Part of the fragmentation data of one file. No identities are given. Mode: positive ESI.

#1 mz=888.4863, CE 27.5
```
[184.0734, 100]
[86.0971, 26]
[125.0000, 18]
[888.4861, 5]
[71.0738, 3]
```

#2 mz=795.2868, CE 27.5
```
[622.2783, 100]
[475.2125, 28]
[535.2336, 16]
[621.2725, 10]
[447.2181, 10]
[561.2494, 7]
[562.2584, 7]
[476.2186, 7]
[433.2000, 5]
[417.1654, 5]
```

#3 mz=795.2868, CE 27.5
```
[622.2784, 100]
[475.2130, 29]
[535.2336, 16]
[447.2191, 12]
[621.2709, 10]
[562.2575, 9]
[561.2496, 8]
[476.2199, 6]
[433.2009, 5]
[417.1694, 4]
```

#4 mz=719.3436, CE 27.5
```
[622.2783, 100]
[475.2127, 27]
[535.2334, 17]
[447.2195, 10]
[621.2715, 9]
[623.2801, 8]
[562.2572, 7]
[561.2519, 7]
[433.2015, 6]
[476.2214, 6]
```

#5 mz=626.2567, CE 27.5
```
[184.0734, 100]
[86.0970, 32]
[125.0000, 21]
[626.2575, 7]
[60.0816, 6]
[104.1074, 4]
[98.9846, 3]
[71.0737, 3]
```

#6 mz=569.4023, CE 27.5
```
[569.4023, 100]
[93.0704, 2]
[91.0550, 1]
[79.0548, 1]
[105.0700, 1]
[119.0857, 1]
[95.0863, 1]
[107.0857, 1]
[81.0702, 1]
[267.2659, 1]
```

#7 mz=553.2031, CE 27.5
```
[257.1283, 100]
[377.1705, 45]
[359.1598, 34]
[229.1333, 33]
[285.1231, 32]
[243.1130, 6]
[212.1074, 6]
[85.0290, 5]
[201.1384, 5]
[147.0439, 3]
```

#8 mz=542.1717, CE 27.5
```
[130.0864, 100]
[84.0814, 61]
```

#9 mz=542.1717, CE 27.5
```
[130.0864, 100]
[84.0814, 59]
```

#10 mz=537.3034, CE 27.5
```
[537.3029, 100]
[67.0549, 2]
[119.0857, 1]
[81.0704, 1]
[109.1013, 1]
[93.0705, 1]
[79.0549, 1]
[95.0860, 1]
[69.0705, 1]
[131.0863, 1]
```

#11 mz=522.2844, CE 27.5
```
[184.0734, 100]
[86.0971, 46]
[185.0770, 40]
[125.0000, 32]
[186.0778, 28]
[337.2734, 21]
[87.1003, 13]
[60.0816, 11]
[81.0705, 8]
[67.0551, 8]
```

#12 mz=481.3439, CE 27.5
```
[481.3485, 100]
[69.0558, 95]
[369.8851, 93]
[288.1028, 92]
[194.0027, 92]
[218.7640, 88]
[67.9631, 88]
[276.7588, 87]
```

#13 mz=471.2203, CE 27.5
```
[471.2202, 100]
[309.1662, 1]
[177.0544, 1]
[81.0704, 1]
[93.0704, 1]
[67.0550, 1]
[97.0289, 1]
[105.0701, 1]
[119.0858, 1]
[85.0290, 1]
```

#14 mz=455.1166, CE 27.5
```
[455.1163, 100]
[94.9301, 1]
[258.2643, 1]
[117.8540, 1]
```

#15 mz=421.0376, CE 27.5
```
[421.0376, 100]
[84.0813, 19]
[72.0815, 16]
[85.0290, 13]
[138.9382, 11]
[56.9656, 11]
[116.9862, 10]
[147.0441, 10]
[127.0386, 9]
[119.0185, 8]
```

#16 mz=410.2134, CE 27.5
```
[299.1451, 100]
[317.1556, 92]
[84.0814, 60]
[281.1345, 34]
[263.1242, 25]
[235.1291, 23]
[410.2132, 20]
[170.0662, 18]
[130.0864, 15]
[245.1137, 10]
```

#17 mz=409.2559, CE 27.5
```
[409.2560, 100]
[69.8003, 3]
[50.9348, 1]
```

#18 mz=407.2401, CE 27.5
```
[407.2405, 100]
[70.0090, 4]
[301.2922, 1]
[295.1518, 1]
[70.0659, 1]
[319.9407, 1]
[58.0660, 1]
[139.8836, 1]
[146.0318, 1]
[204.0471, 1]
```

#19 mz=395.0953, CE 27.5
```
[395.0958, 100]
[248.8963, 14]
[94.9301, 6]
[222.9871, 5]
[73.9924, 4]
```

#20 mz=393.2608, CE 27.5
```
[393.2611, 100]
[69.9281, 3]
[69.9242, 1]
[375.2506, 1]
[337.2228, 1]
```

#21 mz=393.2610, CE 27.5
```
[393.2609, 100]
[105.0703, 2]
[67.0551, 2]
[81.0705, 1]
[93.0703, 1]
[91.0546, 1]
[95.0859, 1]
[107.0861, 1]
[95.0493, 1]
[109.1017, 1]
```

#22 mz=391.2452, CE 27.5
```
[391.2452, 100]
[149.0235, 2]
[67.0547, 1]
[70.0659, 1]
[55.0548, 1]
[57.0707, 1]
[81.0704, 1]
[93.0697, 1]
[119.0861, 1]
[83.0859, 1]
```

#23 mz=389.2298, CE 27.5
```
[389.2296, 100]
[81.0705, 2]
[119.0857, 2]
[67.0549, 2]
[105.0700, 1]
[91.0548, 1]
[93.0702, 1]
[79.0549, 1]
[133.1015, 1]
[95.0857, 1]
```

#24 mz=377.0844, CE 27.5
```
[377.0817, 100]
[84.0813, 21]
[98.9757, 19]
[116.9860, 14]
[86.0971, 12]
[130.0866, 11]
[119.0191, 11]
[85.0288, 10]
[72.0816, 10]
[97.0292, 10]
```

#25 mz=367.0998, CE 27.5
```
[367.1028, 100]
[50.0513, 12]
[63.0263, 11]
[66.9255, 10]
```

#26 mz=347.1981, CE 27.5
```
[69.4029, 100]
[55.7650, 11]
[96.0085, 10]
[160.1942, 10]
[118.2638, 10]
[120.2946, 10]
[87.7884, 9]
[104.7335, 9]
[74.8686, 9]
```

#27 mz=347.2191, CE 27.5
```
[347.2191, 100]
[79.0551, 2]
[95.0859, 2]
[91.0550, 2]
[93.0704, 2]
[133.1012, 1]
[55.0550, 1]
[67.0551, 1]
[105.0703, 1]
[149.0126, 1]
```

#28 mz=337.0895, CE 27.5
```
[337.0890, 100]
[73.9591, 4]
[145.8980, 4]
[91.9960, 4]
[147.8898, 3]
```

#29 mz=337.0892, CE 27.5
```
[337.0889, 100]
[71.2224, 10]
[71.2261, 8]
[171.1346, 8]
[110.6439, 7]
[90.6435, 7]
[86.2459, 6]
[84.8387, 6]
```

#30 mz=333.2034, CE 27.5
```
[333.2036, 100]
[105.0702, 2]
[159.1162, 1]
[79.0548, 1]
[221.1163, 1]
[81.0704, 1]
[93.0703, 1]
[57.0342, 1]
[66.0991, 1]
```

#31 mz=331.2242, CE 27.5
```
[331.2243, 100]
[98.9847, 29]
[176.9883, 2]
[145.1008, 1]
[64.9266, 1]
```

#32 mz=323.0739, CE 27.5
```
[323.0736, 100]
[248.8970, 25]
[71.5728, 24]
[69.8544, 17]
```

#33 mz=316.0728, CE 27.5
```
[261.0306, 100]
[219.0200, 41]
[177.0096, 31]
[119.0192, 20]
[316.0731, 19]
[220.0207, 18]
[310.9609, 17]
[262.0317, 15]
[137.0293, 14]
[221.0175, 13]
```

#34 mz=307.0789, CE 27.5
```
[307.0789, 100]
[119.0194, 71]
[84.0814, 58]
[247.0293, 45]
[130.0499, 41]
[133.0347, 40]
[84.0448, 37]
[202.8915, 35]
[215.0037, 31]
[244.1176, 30]
```

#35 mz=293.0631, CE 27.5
```
[293.0630, 100]
[69.7763, 23]
[98.2083, 4]
[64.5305, 4]
[64.8572, 3]
[60.3886, 3]
```

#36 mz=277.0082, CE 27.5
```
[119.0192, 100]
[137.0296, 47]
[161.0296, 47]
[175.0454, 34]
[157.0347, 33]
[163.0383, 22]
[219.0203, 20]
[277.0083, 18]
[134.9966, 16]
[116.9861, 16]
```

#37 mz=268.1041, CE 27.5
```
[136.0619, 100]
```

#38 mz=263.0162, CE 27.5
```
[71.0994, 100]
[263.0167, 90]
[100.0850, 60]
```

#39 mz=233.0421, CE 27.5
```
[119.0192, 100]
[71.5724, 81]
[161.0297, 81]
[96.3011, 70]
[69.7720, 69]
[50.1192, 66]
[102.2333, 65]
```

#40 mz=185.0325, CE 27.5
```
[114.0552, 100]
[85.0291, 94]
[71.1024, 86]
[119.0192, 81]
[126.0550, 48]
[98.0606, 47]
[131.0188, 41]
[140.0700, 39]
[168.0659, 32]
[90.1133, 30]
```

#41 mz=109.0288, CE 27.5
```
[81.0342, 100]
[53.0395, 50]
[109.0288, 16]
[67.0551, 16]
[68.0503, 10]
[81.0705, 8]
[82.0658, 8]
[79.0549, 6]
[56.9656, 5]
[65.0394, 5]
```

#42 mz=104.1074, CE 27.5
```
[104.1074, 100]
[60.0816, 72]
[58.0660, 8]
[59.0738, 3]
```

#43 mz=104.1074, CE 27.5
```
[104.1074, 100]
[60.0816, 76]
[58.0660, 13]
[59.0737, 2]
```

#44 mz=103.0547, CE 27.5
```
[103.0547, 100]
[95.0497, 58]
[53.0395, 24]
[77.0393, 5]
[51.0237, 4]
[58.0660, 3]
[59.0613, 3]
[60.0816, 3]
[81.0342, 2]
```

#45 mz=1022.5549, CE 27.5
```
[136.0618, 100]
[267.1591, 5]
[335.2582, 4]
[81.0342, 4]
[698.4484, 4]
```

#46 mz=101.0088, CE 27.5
```
[101.0087, 100]
[59.0612, 56]
[56.0503, 31]
[60.0452, 20]
[83.0152, 14]
[56.9657, 14]
[84.0451, 9]
[90.0580, 7]
```

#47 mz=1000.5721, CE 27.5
```
[136.0617, 100]
[267.1590, 6]
[313.2734, 6]
[81.0341, 5]
[505.3881, 4]
[676.4630, 4]
```

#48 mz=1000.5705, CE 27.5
```
[136.0618, 100]
[313.2735, 6]
[267.1591, 5]
[81.0342, 5]
[676.4644, 4]
[505.3883, 4]
```

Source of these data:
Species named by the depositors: Albizia julibrissin
Mass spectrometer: Q Exactive
Project: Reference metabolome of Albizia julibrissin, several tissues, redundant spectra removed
